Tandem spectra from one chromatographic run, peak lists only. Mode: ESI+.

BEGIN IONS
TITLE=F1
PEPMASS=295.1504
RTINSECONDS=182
105.070 106
115.039 102
122.908 126
123.082 108
135.123 102
150.098 112
160.134 400
197.127 104
198.061 118
206.116 118
218.109 108
226.094 108
233.147 102
237.113 112
255.118 112
275.198 170
293.241 240
295.154 999
END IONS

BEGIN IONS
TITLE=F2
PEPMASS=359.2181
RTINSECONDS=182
105.996 62
151.073 65
169.101 103
179.084 66
199.095 61
199.119 71
221.109 78
239.090 147
280.073 60
283.077 999
284.081 398
289.178 93
293.176 90
332.962 61
356.922 78
357.128 118
357.205 209
359.217 354
END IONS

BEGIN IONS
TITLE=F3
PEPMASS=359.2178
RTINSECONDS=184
103.054 115
135.116 160
151.009 121
197.134 115
213.086 119
243.091 109
258.129 117
271.080 111
280.149 139
282.131 253
283.081 627
289.143 150
317.139 156
326.173 113
356.919 146
357.131 184
357.213 202
359.218 999
END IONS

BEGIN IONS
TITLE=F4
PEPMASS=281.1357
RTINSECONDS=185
103.066 56
127.073 83
179.106 91
185.134 57
193.083 59
195.067 57
205.123 58
206.107 61
221.118 57
222.139 58
223.096 64
235.102 72
239.086 80
247.082 61
268.031 59
279.119 95
279.160 175
281.135 999
END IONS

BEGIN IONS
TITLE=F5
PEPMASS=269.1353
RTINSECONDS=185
117.080 76
146.078 72
165.123 66
169.088 95
175.114 72
179.014 73
179.107 70
181.046 72
188.024 66
189.131 70
195.125 77
210.115 110
227.010 67
233.149 67
233.241 74
267.121 267
267.161 163
269.136 999
END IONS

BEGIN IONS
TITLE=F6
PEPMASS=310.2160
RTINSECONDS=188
68.068 30
92.052 26
93.055 31
130.067 79
131.093 28
137.101 26
144.080 42
145.089 66
146.101 35
159.118 28
162.129 26
188.103 28
216.985 30
259.229 29
262.106 28
308.147 111
308.201 179
310.217 999
END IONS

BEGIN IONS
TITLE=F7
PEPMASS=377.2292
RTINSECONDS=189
135.079 196
151.076 191
157.102 178
257.118 164
285.195 180
295.185 157
313.172 184
315.190 164
331.116 218
339.190 173
341.206 262
343.208 148
345.202 300
346.208 232
357.209 239
359.221 200
375.214 983
377.229 999
END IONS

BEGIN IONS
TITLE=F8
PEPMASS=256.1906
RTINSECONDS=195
91.054 61
103.054 60
125.099 56
131.981 64
141.110 61
148.064 65
179.966 57
180.136 180
181.122 107
186.148 154
187.150 67
193.160 57
201.174 57
211.135 68
218.098 65
225.086 89
254.151 64
256.190 999
END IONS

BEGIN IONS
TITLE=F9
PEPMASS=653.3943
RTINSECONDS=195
256.191 128
258.190 21
278.173 84
279.175 33
338.194 999
339.197 189
340.199 31
341.169 20
363.175 35
END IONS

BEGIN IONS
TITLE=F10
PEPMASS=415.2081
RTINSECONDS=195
121.107 70
134.102 77
140.106 102
155.089 74
169.103 109
170.122 66
245.000 70
256.189 197
269.127 69
278.174 90
306.170 66
335.102 63
338.193 999
339.098 138
339.196 290
355.187 63
413.196 91
415.213 230
END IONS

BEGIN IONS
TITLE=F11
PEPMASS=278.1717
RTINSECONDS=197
161.099 243
166.055 237
183.066 273
203.102 999
207.106 227
208.088 214
209.082 365
210.088 519
222.092 260
223.104 348
224.102 329
235.133 250
236.106 322
237.115 611
240.069 572
252.141 460
258.076 401
278.173 792
END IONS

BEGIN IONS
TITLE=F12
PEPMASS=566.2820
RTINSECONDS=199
189.096 107
245.097 111
273.141 120
311.181 129
338.203 183
349.192 145
374.663 103
379.174 129
436.184 129
450.199 134
451.206 241
484.256 136
530.192 112
534.259 263
535.252 225
545.484 111
563.335 111
566.285 999
END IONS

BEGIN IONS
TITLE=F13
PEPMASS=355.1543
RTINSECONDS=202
99.086 77
119.055 77
137.136 80
149.022 89
163.111 95
185.097 78
201.101 91
264.143 89
277.180 95
278.172 82
279.109 84
317.214 87
325.182 95
333.685 81
335.185 81
339.192 129
353.168 84
355.154 999
END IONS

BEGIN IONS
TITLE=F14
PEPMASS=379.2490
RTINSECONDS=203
156.094 54
157.104 69
198.143 50
206.162 48
227.181 53
265.183 61
270.016 47
285.219 73
295.097 47
305.200 54
339.166 50
341.147 49
341.209 66
349.170 50
359.230 92
376.217 62
377.230 145
379.250 999
END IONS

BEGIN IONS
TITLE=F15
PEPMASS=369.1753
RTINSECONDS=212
109.065 827
125.104 890
135.046 983
135.074 827
144.050 936
151.113 999
179.185 843
196.061 905
205.034 905
252.186 843
255.092 983
265.121 999
293.145 874
325.154 999
333.212 921
365.205 874
366.273 843
367.235 921
END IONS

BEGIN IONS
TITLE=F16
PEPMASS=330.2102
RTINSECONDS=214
97.068 477
129.089 400
149.093 554
150.067 461
161.094 507
165.169 400
169.100 415
176.989 438
181.132 415
195.117 415
209.116 400
247.158 438
275.112 430
289.175 407
311.174 407
313.177 830
328.132 507
330.213 999
END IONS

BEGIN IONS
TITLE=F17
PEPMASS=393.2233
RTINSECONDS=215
82.021 40
109.030 41
149.026 52
149.059 49
177.057 50
207.101 55
221.141 42
247.164 54
261.143 59
279.155 65
288.171 44
299.208 43
315.175 46
347.182 355
375.206 79
376.216 81
391.209 72
393.224 999
END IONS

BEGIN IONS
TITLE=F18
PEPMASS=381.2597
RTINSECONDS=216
95.049 49
131.086 75
185.135 46
187.076 49
219.175 48
248.078 54
255.185 50
301.087 67
312.992 48
317.198 47
321.150 72
329.240 46
337.177 52
341.217 69
365.206 64
379.189 142
379.246 65
381.261 999
END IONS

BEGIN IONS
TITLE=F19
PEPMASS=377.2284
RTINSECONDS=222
97.015 91
127.007 108
143.068 106
143.142 108
145.016 123
193.010 130
193.069 95
229.074 81
246.123 204
255.126 99
255.185 85
269.107 119
287.123 144
301.135 252
319.149 83
320.352 80
375.214 362
377.229 999
END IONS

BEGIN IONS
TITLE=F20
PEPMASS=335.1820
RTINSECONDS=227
156.092 64
167.062 66
185.016 68
201.127 54
239.135 95
251.169 48
255.172 91
271.164 82
273.183 53
275.201 51
289.177 62
291.193 72
299.203 53
302.223 51
315.193 64
333.157 70
333.203 311
335.182 999
END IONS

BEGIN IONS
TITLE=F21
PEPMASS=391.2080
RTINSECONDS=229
121.024 111
135.078 110
150.067 90
151.038 86
167.070 97
179.067 82
191.068 999
235.129 169
245.113 461
247.129 138
248.134 130
279.174 86
288.167 92
303.119 130
311.184 181
347.181 84
389.186 101
391.210 443
END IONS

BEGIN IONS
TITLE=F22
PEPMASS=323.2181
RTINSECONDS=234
133.099 84
138.061 91
175.073 91
175.111 91
203.095 86
204.149 94
221.129 93
244.225 82
253.107 82
253.135 88
278.144 93
285.177 101
285.296 84
295.145 84
305.216 86
309.215 86
321.205 118
323.220 999
END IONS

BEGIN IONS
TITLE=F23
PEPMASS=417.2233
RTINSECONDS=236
165.057 152
175.071 101
177.055 120
179.064 247
217.082 96
232.101 85
271.127 129
285.149 205
329.133 164
330.137 104
339.153 129
353.171 97
359.221 92
371.178 166
385.198 396
386.210 114
415.208 134
417.225 999
END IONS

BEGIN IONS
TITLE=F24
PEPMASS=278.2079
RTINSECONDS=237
81.936 67
95.084 64
101.015 72
130.031 82
142.081 91
147.075 71
149.024 145
193.121 67
194.018 74
204.966 88
233.150 65
249.120 67
249.151 78
253.122 80
255.124 67
266.170 68
271.139 81
278.209 999
END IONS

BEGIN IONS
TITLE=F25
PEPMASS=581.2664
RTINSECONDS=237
151.042 261
169.053 80
235.131 118
271.146 80
287.107 72
289.098 93
303.121 71
331.189 259
332.153 65
333.113 935
333.203 999
334.117 246
334.206 239
335.111 271
335.219 80
336.115 63
351.124 160
581.269 95
END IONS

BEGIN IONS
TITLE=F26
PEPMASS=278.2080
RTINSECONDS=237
95.086 73
105.074 99
115.052 64
131.091 77
135.120 66
153.070 67
154.082 64
156.901 64
201.041 74
219.177 64
237.154 67
239.165 79
251.053 66
251.207 73
258.163 87
258.195 71
276.199 67
278.210 999
END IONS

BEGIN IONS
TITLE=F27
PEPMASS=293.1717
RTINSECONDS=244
156.082 89
160.134 591
177.086 95
187.141 115
189.131 96
203.146 122
207.149 95
221.085 93
227.094 91
235.126 113
251.103 91
274.221 91
275.151 89
275.198 145
277.189 103
291.154 192
291.194 248
293.173 999
END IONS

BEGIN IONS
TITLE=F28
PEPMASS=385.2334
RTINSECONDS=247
95.086 60
123.115 77
133.094 58
143.003 48
153.092 48
173.063 54
179.180 87
255.134 48
289.196 57
305.137 53
305.177 71
307.190 95
325.218 103
354.138 68
366.186 48
382.259 57
383.226 177
385.236 999
END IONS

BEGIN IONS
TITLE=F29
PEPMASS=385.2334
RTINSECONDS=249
166.089 58
171.136 60
179.102 60
197.188 98
203.110 57
207.099 93
208.130 55
239.129 53
245.113 105
275.112 58
294.988 54
301.209 74
307.179 67
325.208 98
339.278 62
382.260 72
383.220 140
385.235 999
END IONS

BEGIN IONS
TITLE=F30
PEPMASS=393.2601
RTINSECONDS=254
187.109 52
199.089 43
207.137 55
246.086 58
263.092 96
265.134 88
279.157 67
294.141 44
315.189 48
315.232 65
316.243 44
325.208 91
351.154 64
357.202 61
390.262 52
391.208 100
391.244 82
393.261 999
END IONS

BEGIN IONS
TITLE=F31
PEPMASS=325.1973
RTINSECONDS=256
127.036 70
131.091 24
181.023 25
185.102 41
204.149 24
211.115 24
221.155 57
222.152 40
223.105 31
234.152 25
236.123 32
243.157 25
267.214 31
267.263 28
307.125 32
323.182 30
323.252 105
325.199 999
END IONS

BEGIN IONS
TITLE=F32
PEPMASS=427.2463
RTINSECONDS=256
119.085 81
128.033 70
135.091 71
162.977 87
163.046 88
163.150 73
197.980 75
259.124 65
301.218 70
302.113 75
333.871 73
349.163 78
359.223 80
393.266 85
411.262 114
425.175 80
425.225 94
427.247 999
END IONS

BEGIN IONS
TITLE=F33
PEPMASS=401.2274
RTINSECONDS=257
279.089 338
280.099 698
296.134 326
307.086 391
308.095 828
309.100 379
310.105 232
325.198 335
335.080 265
339.106 262
340.122 493
341.122 284
355.143 392
367.109 999
368.108 432
399.134 648
399.212 447
401.227 628
END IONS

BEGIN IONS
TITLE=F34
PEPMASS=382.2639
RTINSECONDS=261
149.132 210
151.114 205
208.995 210
213.129 210
229.114 348
267.087 219
284.067 210
285.232 223
287.765 294
307.193 219
311.125 227
316.167 268
323.091 232
325.211 580
367.227 348
380.246 928
380.296 214
382.264 999
END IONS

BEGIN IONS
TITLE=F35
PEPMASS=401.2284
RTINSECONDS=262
121.098 83
143.084 94
145.101 113
148.930 107
229.121 124
280.101 143
309.096 86
325.202 236
332.153 101
333.203 99
335.083 112
354.203 116
367.109 110
368.112 116
381.252 88
399.134 151
399.212 210
401.229 999
END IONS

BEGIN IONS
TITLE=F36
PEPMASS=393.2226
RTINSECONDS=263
155.069 82
157.051 80
182.079 77
195.103 78
211.093 99
264.131 109
265.141 390
279.154 163
305.168 82
309.204 104
315.185 83
316.112 76
317.209 297
325.200 107
331.186 89
342.151 76
391.209 112
393.225 999
END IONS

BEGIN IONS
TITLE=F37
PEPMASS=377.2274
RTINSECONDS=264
129.069 127
138.103 81
143.087 89
145.103 124
151.124 117
165.092 134
166.135 93
230.121 81
242.143 81
245.154 102
247.148 93
277.143 108
301.133 115
315.186 173
330.179 87
339.158 103
375.214 450
377.229 999
END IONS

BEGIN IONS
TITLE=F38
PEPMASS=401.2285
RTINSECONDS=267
77.989 51
145.102 78
177.055 83
261.149 52
285.080 50
315.151 51
321.210 43
324.888 55
325.195 55
340.118 48
343.223 42
355.195 43
357.204 61
359.186 46
399.216 122
399.296 66
399.326 42
401.230 999
END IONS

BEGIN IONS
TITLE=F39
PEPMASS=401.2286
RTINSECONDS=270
136.089 50
137.061 58
144.071 67
175.154 55
187.111 83
189.128 54
212.122 51
219.139 65
247.956 52
273.102 105
273.146 85
282.978 54
301.232 52
325.175 55
333.199 82
353.172 53
399.214 106
401.228 999
END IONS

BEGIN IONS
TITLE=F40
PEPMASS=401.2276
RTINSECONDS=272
105.070 95
118.990 97
151.078 119
203.146 95
269.130 97
272.938 95
319.892 95
325.180 156
333.198 283
335.214 101
339.211 113
347.254 101
356.160 150
359.186 95
361.229 95
372.226 99
399.213 208
401.229 999
END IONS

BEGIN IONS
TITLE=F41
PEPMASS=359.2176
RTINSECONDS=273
117.074 36
143.087 36
151.147 41
169.119 35
174.078 44
185.129 35
191.072 36
203.107 36
223.096 36
242.846 42
280.936 39
312.076 40
315.196 48
341.305 36
357.135 45
357.201 41
357.255 73
359.219 999
END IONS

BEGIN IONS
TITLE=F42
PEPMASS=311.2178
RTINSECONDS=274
121.065 62
121.100 107
149.093 95
151.114 70
151.151 64
155.156 64
179.108 66
194.128 124
223.130 100
225.185 69
235.165 69
247.208 97
264.215 68
291.192 149
293.209 261
309.132 93
309.203 275
311.219 999
END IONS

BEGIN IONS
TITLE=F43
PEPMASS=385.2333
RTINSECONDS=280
131.084 21
143.089 21
149.094 26
187.155 22
207.101 22
211.126 21
217.155 21
235.131 41
245.193 25
259.123 21
277.215 21
296.291 25
298.712 23
307.159 31
309.203 301
327.152 21
383.214 36
385.236 999
END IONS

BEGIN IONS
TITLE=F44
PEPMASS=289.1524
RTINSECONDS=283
109.102 158
121.101 78
141.101 77
145.103 73
155.107 143
156.109 101
160.136 90
179.179 100
197.190 112
209.090 74
223.176 77
229.075 114
233.091 341
251.200 164
265.914 77
282.125 85
287.161 105
289.154 999
END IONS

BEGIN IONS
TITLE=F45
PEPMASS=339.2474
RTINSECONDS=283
95.090 76
138.096 95
150.115 93
177.129 76
185.123 80
189.096 81
208.052 81
227.142 78
232.043 83
261.116 80
265.146 83
269.101 85
273.185 90
306.153 90
318.751 88
319.227 81
337.229 85
339.248 999
END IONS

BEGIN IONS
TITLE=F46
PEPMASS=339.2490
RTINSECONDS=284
66.887 68
99.053 54
121.066 60
125.100 60
134.102 61
149.057 57
155.101 90
157.088 56
162.137 67
179.145 70
199.136 60
210.092 56
221.144 55
229.200 54
256.076 54
273.188 90
321.238 123
339.249 999
END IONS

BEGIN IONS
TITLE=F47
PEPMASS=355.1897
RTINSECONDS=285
147.080 46
149.060 49
181.087 51
185.129 49
199.127 44
227.099 83
229.075 44
243.079 52
268.137 47
277.181 70
279.199 51
303.180 47
307.192 48
317.217 48
325.181 207
333.199 46
353.135 56
355.191 999
END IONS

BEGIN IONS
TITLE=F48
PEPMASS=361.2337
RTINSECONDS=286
135.115 75
185.097 129
201.132 101
203.069 82
213.106 77
249.152 79
263.156 92
280.169 82
283.082 112
291.128 87
314.215 79
319.234 77
331.174 85
353.154 89
359.131 131
359.221 999
359.280 109
361.234 699
END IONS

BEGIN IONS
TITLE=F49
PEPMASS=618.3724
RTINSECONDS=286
149.096 106
207.100 228
217.080 128
237.071 177
246.155 188
247.159 110
309.203 764
310.203 103
311.217 226
315.191 251
331.183 276
333.204 999
334.205 272
335.212 152
350.156 120
355.187 316
356.202 108
618.378 397
END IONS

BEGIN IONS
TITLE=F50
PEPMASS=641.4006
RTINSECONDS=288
207.101 215
229.080 125
246.157 199
278.147 74
287.163 165
313.177 92
331.177 286
333.204 999
334.207 234
335.216 83
337.202 173
355.187 213
356.183 109
373.220 75
375.211 96
519.324 93
639.330 80
639.378 95
END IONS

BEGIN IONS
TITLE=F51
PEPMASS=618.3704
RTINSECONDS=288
133.061 63
149.094 95
206.126 101
207.099 228
208.100 87
209.112 65
237.072 99
246.159 214
287.161 214
309.202 531
310.204 72
311.216 152
315.193 161
331.186 194
333.203 999
334.207 184
355.187 93
618.373 312
END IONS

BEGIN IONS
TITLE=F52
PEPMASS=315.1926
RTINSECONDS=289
107.091 93
109.065 99
129.067 101
139.115 111
149.098 97
150.069 122
159.113 99
176.121 134
187.116 144
193.088 109
199.110 97
202.192 91
205.191 97
229.165 103
239.094 97
257.115 95
313.177 128
315.192 999
END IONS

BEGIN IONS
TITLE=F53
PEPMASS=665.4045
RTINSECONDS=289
149.098 119
217.084 136
223.042 115
229.076 205
268.142 166
275.202 119
279.127 183
325.176 136
353.168 138
355.189 999
356.199 266
357.201 147
378.235 151
379.250 160
381.194 124
383.221 121
401.224 234
663.416 138
END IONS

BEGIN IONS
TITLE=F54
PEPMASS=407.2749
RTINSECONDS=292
118.078 95
140.074 122
147.079 99
173.089 93
189.123 99
193.079 149
195.949 93
247.170 104
277.212 100
301.149 104
307.104 110
313.164 99
333.205 135
351.144 100
363.258 97
405.226 195
405.267 128
407.274 999
END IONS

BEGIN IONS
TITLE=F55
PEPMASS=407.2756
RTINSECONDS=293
91.056 95
135.083 61
141.068 56
216.030 66
220.988 66
223.994 79
229.078 89
233.156 62
263.088 57
273.181 61
315.192 88
321.157 57
323.819 64
333.202 185
365.135 67
394.255 61
405.258 56
407.277 999
END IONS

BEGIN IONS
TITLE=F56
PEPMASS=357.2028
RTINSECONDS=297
125.099 102
149.056 93
162.977 102
189.089 102
215.110 116
229.121 281
230.120 97
233.117 102
269.151 129
270.159 999
271.159 175
287.160 107
311.164 551
312.164 124
355.137 117
355.189 413
355.286 133
357.201 461
END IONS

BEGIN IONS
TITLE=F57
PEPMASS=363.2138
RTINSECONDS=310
119.087 7
122.877 7
174.061 7
266.762 7
274.172 7
276.232 7
292.079 7
361.166 7
361.236 336
363.215 999
END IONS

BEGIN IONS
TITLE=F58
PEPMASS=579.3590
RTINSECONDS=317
177.089 95
279.192 132
280.192 120
301.174 999
302.178 157
307.152 98
309.200 181
319.224 289
320.231 166
321.135 225
322.138 108
323.220 322
324.226 105
415.217 136
544.327 113
562.328 108
563.357 145
579.361 649
END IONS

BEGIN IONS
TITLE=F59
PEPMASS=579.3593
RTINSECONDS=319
263.127 102
263.169 78
279.196 217
280.195 203
293.204 96
301.175 999
302.175 319
309.201 83
319.224 108
321.133 249
321.192 84
322.133 105
322.200 79
323.218 343
324.225 124
467.275 80
562.332 101
579.362 394
END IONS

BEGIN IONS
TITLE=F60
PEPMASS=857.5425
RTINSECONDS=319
295.157 50
301.176 999
302.180 167
303.186 32
313.167 22
465.253 38
579.359 122
580.368 68
603.390 24
857.544 351
END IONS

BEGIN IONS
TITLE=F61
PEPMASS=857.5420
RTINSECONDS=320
295.160 37
301.176 999
302.180 112
303.182 38
313.171 30
331.157 25
343.109 24
551.352 29
573.346 37
579.360 88
580.362 27
857.547 282
END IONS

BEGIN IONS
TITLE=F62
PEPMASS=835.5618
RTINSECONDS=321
295.160 24
301.177 999
302.178 166
314.169 23
551.367 28
563.367 22
579.362 543
580.365 219
581.368 51
END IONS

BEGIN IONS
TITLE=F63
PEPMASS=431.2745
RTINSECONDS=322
161.095 63
161.130 65
188.156 76
214.084 62
242.118 71
243.141 66
269.166 65
271.113 66
308.176 65
315.752 62
319.184 89
380.263 65
392.188 66
404.689 63
424.172 81
428.250 168
429.263 131
431.276 999
END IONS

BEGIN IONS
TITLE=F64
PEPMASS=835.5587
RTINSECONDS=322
295.158 23
301.176 999
302.179 188
303.182 29
579.362 773
580.365 260
581.366 54
END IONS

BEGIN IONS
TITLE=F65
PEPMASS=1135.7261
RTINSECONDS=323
301.173 640
302.180 141
552.067 71
573.336 68
578.344 62
579.362 999
580.198 68
580.359 156
851.544 107
852.547 64
853.544 71
854.560 69
857.543 364
858.551 190
859.573 75
1130.721 117
1131.722 93
1135.726 499
END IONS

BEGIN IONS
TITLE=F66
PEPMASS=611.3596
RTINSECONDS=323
189.159 87
191.067 205
195.067 62
213.125 116
231.103 102
263.131 82
279.193 489
280.197 77
289.212 57
301.173 207
339.193 72
355.097 57
355.156 153
357.203 999
358.208 169
358.249 68
359.220 192
482.759 62
END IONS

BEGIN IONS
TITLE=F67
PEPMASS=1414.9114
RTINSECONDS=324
301.173 202
417.248 68
568.370 66
579.357 572
580.361 276
581.359 82
591.359 64
665.070 66
699.156 80
852.554 70
853.523 68
857.540 999
858.549 556
859.544 172
1038.572 70
1135.788 70
1157.543 73
1414.897 252
END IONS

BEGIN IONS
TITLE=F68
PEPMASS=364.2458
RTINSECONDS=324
125.057 20
128.833 22
132.052 23
145.072 24
168.106 22
286.302 19
297.190 20
298.189 18
303.228 19
321.134 24
325.168 19
327.243 21
336.220 19
337.283 18
345.150 20
361.228 22
362.242 110
364.249 999
END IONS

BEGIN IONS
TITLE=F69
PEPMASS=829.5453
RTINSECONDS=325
68.908 79
233.083 84
240.053 82
279.194 88
295.162 77
301.173 206
302.180 148
315.129 82
334.147 108
364.265 94
409.310 112
420.287 74
445.249 89
573.341 999
574.350 244
575.336 89
579.358 206
724.188 77
END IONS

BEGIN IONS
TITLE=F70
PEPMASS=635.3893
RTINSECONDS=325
189.167 106
201.044 108
226.051 108
258.086 104
295.165 108
299.145 154
301.174 999
302.178 115
323.236 111
364.255 136
365.246 134
379.184 142
380.276 240
382.283 119
383.215 138
465.318 123
567.322 106
633.308 144
END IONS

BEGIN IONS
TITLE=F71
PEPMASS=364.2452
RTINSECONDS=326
107.091 17
219.142 16
248.094 14
279.192 19
297.053 15
301.168 17
316.201 17
319.220 14
321.164 19
322.274 16
330.262 14
336.235 15
343.692 14
345.236 28
361.029 15
361.234 22
362.241 75
364.246 999
END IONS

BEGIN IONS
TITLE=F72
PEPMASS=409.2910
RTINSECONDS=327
133.062 50
163.109 50
166.066 45
167.042 57
173.104 48
185.094 61
203.178 44
223.114 44
235.133 50
275.202 62
277.172 45
301.166 70
328.225 45
342.247 52
349.158 46
407.185 55
407.278 196
409.291 999
END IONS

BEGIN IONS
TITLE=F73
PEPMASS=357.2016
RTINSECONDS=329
105.072 205
122.096 242
124.054 102
133.101 91
148.069 91
155.106 136
156.099 93
171.120 99
180.145 95
182.157 273
191.069 95
222.163 126
228.115 109
279.192 999
280.196 197
343.250 131
355.283 113
357.201 172
END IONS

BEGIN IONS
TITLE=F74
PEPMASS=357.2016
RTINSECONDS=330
105.068 155
163.149 92
169.015 79
179.144 92
182.150 131
183.155 104
184.153 79
189.114 65
191.068 67
194.165 78
222.157 149
258.151 67
279.107 75
279.194 999
280.196 65
343.247 108
355.280 129
357.202 108
END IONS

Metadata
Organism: Cyanobacteria
Mass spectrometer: maXis
Preparation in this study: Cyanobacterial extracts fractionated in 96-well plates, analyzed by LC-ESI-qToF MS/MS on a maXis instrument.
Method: LC-ESI-qToF MS/MS, maXis
Study: Cyanobacteria
Accession: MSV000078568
